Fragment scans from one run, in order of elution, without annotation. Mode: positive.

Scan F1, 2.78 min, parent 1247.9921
126.053 <6>; 138.054 <11>; 168.064 <7>; 186.072 <10>; 204.085 <100>; 205.087 <9>; 207.089 <4>; 410.166 <40>; 411.170 <6>; 484.240 <5>; 502.248 <10>; 503.245 <4>; 540.230 <13>; 556.219 <6>; 615.328 <6>; 638.155 <5>; 748.370 <35>; 749.368 <14>; 750.381 <4>

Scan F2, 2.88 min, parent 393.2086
86.098 <6>; 110.071 <7>; 238.133 <6>; 290.080 <7>; 393.208 <100>

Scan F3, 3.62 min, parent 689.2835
213.119 <5>; 299.141 <4>; 343.165 <34>; 344.173 <53>; 345.175 <16>; 440.222 <8>; 466.230 <23>; 469.254 <19>; 470.260 <6>; 504.210 <6>; 505.221 <7>; 564.203 <7>; 565.306 <18>; 566.306 <8>; 588.298 <6>; 589.301 <6>; 591.323 <45>; 592.319 <12>; 622.032 <11>; 689.286 <100>

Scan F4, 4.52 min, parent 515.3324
119.082 <4>; 135.119 <4>; 161.094 <6>; 173.129 <5>; 185.134 <5>; 187.148 <5>; 189.164 <7>; 205.155 <4>; 217.160 <4>; 219.137 <4>; 229.120 <4>; 283.156 <4>; 327.109 <4>; 414.272 <8>; 437.305 <4>; 483.318 <4>; 512.296 <4>; 513.316 <41>; 515.334 <100>

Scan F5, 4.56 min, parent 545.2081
355.263 <32>; 356.267 <5>; 393.208 <20>; 407.164 <6>; 409.185 <14>; 410.184 <6>; 411.220 <53>; 412.223 <12>; 427.202 <7>; 429.229 <51>; 430.233 <15>; 447.241 <47>; 448.246 <11>; 465.251 <8>; 491.173 <11>; 509.189 <22>; 510.192 <6>; 527.198 <100>; 528.204 <23>; 529.198 <10>; 543.329 <42>; 545.206 <31>

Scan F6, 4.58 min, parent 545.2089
355.263 <8>; 393.212 <7>; 409.184 <5>; 411.223 <17>; 411.293 <4>; 412.224 <9>; 427.191 <5>; 429.230 <23>; 429.301 <14>; 430.237 <4>; 430.307 <5>; 447.241 <20>; 448.240 <7>; 465.254 <6>; 481.331 <5>; 491.176 <6>; 509.185 <10>; 510.197 <4>; 527.198 <35>; 528.207 <13>; 543.330 <100>; 545.209 <17>

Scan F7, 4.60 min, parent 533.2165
133.100 <2>; 142.937 <100>; 144.933 <8>; 160.950 <3>; 355.265 <2>; 413.265 <15>; 414.274 <3>; 417.238 <15>; 435.248 <10>; 436.250 <2>; 533.216 <18>

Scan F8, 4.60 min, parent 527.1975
147.115 <6>; 355.263 <14>; 393.208 <54>; 394.208 <10>; 409.196 <6>; 411.220 <100>; 412.221 <35>; 413.225 <5>; 413.262 <7>; 429.228 <87>; 430.235 <28>; 431.237 <6>; 447.242 <59>; 448.248 <20>; 465.253 <14>; 466.257 <6>; 485.324 <7>; 491.177 <15>; 509.189 <37>; 510.194 <9>; 525.319 <24>; 527.199 <67>

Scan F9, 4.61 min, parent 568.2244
355.267 <7>; 393.210 <29>; 394.210 <4>; 411.220 <59>; 412.228 <13>; 429.231 <56>; 430.235 <15>; 447.240 <52>; 448.248 <12>; 465.252 <17>; 466.251 <5>; 491.177 <16>; 509.189 <38>; 510.193 <7>; 511.187 <3>; 525.319 <5>; 527.198 <100>; 528.203 <30>; 529.199 <11>; 531.192 <3>; 545.208 <33>; 546.211 <12>

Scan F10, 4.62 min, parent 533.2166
142.937 <100>; 355.259 <2>; 399.231 <2>; 413.265 <11>; 417.238 <16>; 418.237 <3>; 435.248 <11>; 530.351 <2>; 531.335 <2>; 533.214 <21>

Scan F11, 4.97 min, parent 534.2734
153.088 <2>; 411.220 <14>; 412.222 <2>; 429.230 <19>; 430.237 <6>; 431.231 <4>; 447.240 <72>; 448.245 <22>; 449.245 <6>; 463.233 <4>; 465.252 <100>; 466.255 <23>; 467.253 <3>; 469.239 <3>; 481.249 <2>; 483.263 <31>; 484.267 <10>; 493.248 <5>; 497.320 <2>; 511.257 <19>; 512.263 <6>

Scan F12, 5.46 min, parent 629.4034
495.287 <4>; 605.308 <11>; 606.300 <5>; 623.309 <5>; 629.401 <100>

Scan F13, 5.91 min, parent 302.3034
70.064 <6>; 88.074 <14>; 106.088 <6>; 183.118 <7>; 234.930 <10>; 236.932 <6>; 248.937 <7>; 284.295 <19>; 302.305 <100>

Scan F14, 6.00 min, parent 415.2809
119.086 <4>; 133.099 <4>; 135.115 <3>; 145.099 <3>; 147.114 <2>; 149.132 <2>; 161.133 <2>; 175.145 <2>; 177.159 <2>; 187.146 <2>; 195.138 <2>; 215.178 <1>; 229.154 <2>; 261.181 <2>; 275.201 <2>; 337.251 <2>; 339.270 <2>; 357.277 <13>; 358.282 <5>; 395.223 <2>; 413.266 <45>; 415.281 <100>

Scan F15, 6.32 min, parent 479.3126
198.938 <1>; 351.885 <1>; 479.312 <100>

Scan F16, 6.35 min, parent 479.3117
131.083 <3>; 479.312 <100>

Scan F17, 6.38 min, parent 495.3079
135.115 <5>; 184.074 <8>; 493.295 <12>; 495.306 <100>

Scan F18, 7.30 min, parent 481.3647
95.084 <11>; 107.084 <7>; 109.100 <6>; 123.115 <8>; 133.102 <10>; 135.116 <12>; 137.133 <8>; 149.130 <12>; 163.146 <9>; 164.149 <8>; 165.089 <11>; 175.148 <13>; 177.160 <7>; 187.148 <8>; 189.165 <7>; 201.160 <6>; 203.175 <10>; 215.176 <11>; 221.188 <6>; 229.195 <10>; 423.362 <12>; 481.365 <100>

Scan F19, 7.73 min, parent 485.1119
278.896 <6>; 375.172 <6>; 485.113 <100>

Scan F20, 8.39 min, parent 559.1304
184.892 <4>; 559.131 <100>

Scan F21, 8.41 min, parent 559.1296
223.098 <1>; 559.130 <100>

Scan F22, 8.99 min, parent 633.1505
184.886 <1>; 225.058 <1>; 285.010 <1>; 286.923 <1>; 299.062 <1>; 301.062 <1>; 356.071 <1>; 357.071 <2>; 360.031 <1>; 633.149 <100>

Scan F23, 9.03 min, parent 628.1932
128.955 <28>; 195.100 <25>; 223.063 <100>; 242.846 <26>; 281.053 <34>; 285.010 <66>; 297.083 <26>; 299.058 <84>; 355.071 <92>; 356.069 <75>; 357.071 <43>; 359.029 <59>; 360.028 <28>; 371.105 <30>; 625.037 <50>; 625.371 <26>

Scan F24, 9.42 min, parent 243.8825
74.935 <7>; 83.058 <5>; 107.059 <9>; 115.963 <7>; 116.971 <6>; 124.085 <100>; 133.973 <6>; 148.085 <36>; 165.111 <9>; 184.887 <7>; 189.112 <7>; 192.871 <7>; 202.865 <5>; 210.883 <13>; 230.878 <6>

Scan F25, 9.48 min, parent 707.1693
184.888 <2>; 185.887 <1>; 216.921 <1>; 242.846 <2>; 284.810 <2>; 355.070 <3>; 356.070 <2>; 357.066 <1>; 358.064 <1>; 400.737 <1>; 707.169 <100>

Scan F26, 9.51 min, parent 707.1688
223.061 <2>; 242.846 <1>; 266.994 <1>; 283.057 <1>; 285.009 <1>; 287.002 <1>; 300.059 <1>; 343.018 <1>; 355.069 <1>; 356.071 <1>; 357.069 <1>; 358.071 <1>; 359.028 <1>; 705.494 <1>; 707.169 <100>

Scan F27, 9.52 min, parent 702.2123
149.044 <12>; 162.903 <15>; 167.050 <16>; 179.107 <11>; 223.061 <51>; 225.058 <17>; 281.049 <31>; 285.010 <31>; 297.079 <20>; 298.084 <19>; 299.062 <37>; 300.060 <25>; 341.010 <26>; 352.799 <11>; 355.068 <100>; 356.070 <79>; 357.071 <30>; 359.024 <35>; 360.030 <21>; 371.105 <18>; 372.101 <19>; 429.086 <47>

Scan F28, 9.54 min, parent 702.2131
82.943 <12>; 167.054 <18>; 184.885 <16>; 223.064 <29>; 225.048 <15>; 281.051 <18>; 284.821 <17>; 285.009 <20>; 299.059 <31>; 301.062 <15>; 355.069 <100>; 356.069 <17>; 359.030 <40>; 360.031 <13>; 371.097 <16>; 372.098 <12>; 373.080 <13>; 429.096 <12>; 430.090 <13>

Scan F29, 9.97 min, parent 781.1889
115.962 <1>; 223.060 <1>; 281.049 <2>; 282.050 <1>; 284.810 <2>; 285.008 <1>; 299.064 <4>; 300.058 <2>; 301.054 <1>; 342.019 <1>; 342.772 <1>; 355.070 <5>; 356.071 <2>; 357.066 <4>; 359.062 <1>; 371.104 <1>; 372.106 <2>; 373.100 <2>; 374.103 <1>; 430.089 <1>; 446.123 <1>; 781.189 <100>

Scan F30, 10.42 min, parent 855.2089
223.061 <4>; 224.063 <3>; 281.049 <6>; 285.009 <5>; 299.062 <10>; 300.060 <3>; 301.063 <3>; 343.013 <3>; 355.071 <26>; 356.070 <19>; 357.066 <21>; 358.069 <5>; 359.026 <7>; 360.027 <5>; 361.026 <7>; 371.099 <5>; 372.099 <9>; 373.095 <9>; 429.088 <5>; 430.090 <6>; 431.085 <6>; 855.208 <100>

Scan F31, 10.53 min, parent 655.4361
110.067 <2>; 190.903 <2>; 197.074 <2>; 237.105 <2>; 255.131 <3>; 417.245 <3>; 418.243 <2>; 445.273 <18>; 446.272 <7>; 460.296 <70>; 461.301 <27>; 462.302 <4>; 463.306 <2>; 478.302 <3>; 489.212 <2>; 653.363 <2>; 655.434 <100>

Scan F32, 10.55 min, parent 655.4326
137.056 <2>; 209.082 <2>; 295.117 <2>; 417.241 <2>; 445.270 <23>; 446.273 <10>; 447.275 <2>; 460.295 <78>; 461.295 <19>; 462.304 <3>; 652.429 <2>; 652.570 <2>; 655.432 <100>

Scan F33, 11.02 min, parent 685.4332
226.950 <6>; 252.879 <5>; 287.112 <4>; 467.225 <4>; 519.261 <5>; 685.435 <100>

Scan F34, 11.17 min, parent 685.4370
90.975 <1>; 197.080 <1>; 205.045 <1>; 218.916 <1>; 221.111 <1>; 226.947 <1>; 249.143 <1>; 309.131 <1>; 381.185 <1>; 683.426 <1>; 683.613 <1>; 685.436 <100>

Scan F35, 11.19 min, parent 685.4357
685.322 <1>; 685.436 <100>

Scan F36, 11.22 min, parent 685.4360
685.436 <100>

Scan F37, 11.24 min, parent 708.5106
80.946 <6>; 158.964 <5>; 211.088 <5>; 216.919 <10>; 218.918 <6>; 226.952 <12>; 439.200 <11>; 495.266 <100>; 496.267 <18>; 497.274 <8>; 551.328 <90>; 552.331 <45>; 553.339 <13>; 607.389 <83>; 608.395 <35>; 609.400 <15>; 663.455 <69>; 664.458 <37>; 665.462 <14>; 708.511 <6>

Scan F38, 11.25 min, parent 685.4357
685.436 <100>

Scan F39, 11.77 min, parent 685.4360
132.990 <3>; 158.962 <13>; 216.921 <6>; 226.952 <6>; 237.110 <3>; 267.119 <2>; 683.428 <2>; 683.623 <2>; 685.439 <100>

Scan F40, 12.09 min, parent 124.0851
77.037 <5>; 79.053 <15>; 83.061 <3>; 92.050 <2>; 105.042 <2>; 106.063 <25>; 107.070 <16>; 108.074 <4>; 120.079 <6>; 121.087 <33>; 122.094 <100>; 124.086 <10>

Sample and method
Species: Mus musculus
Acquired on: maXis
Treatment: activating DREADD virus with C21
Genotype: TH-Cre
Time: before C21
Material: feces
Keywords: mouse, enteric nervous system
MassIVE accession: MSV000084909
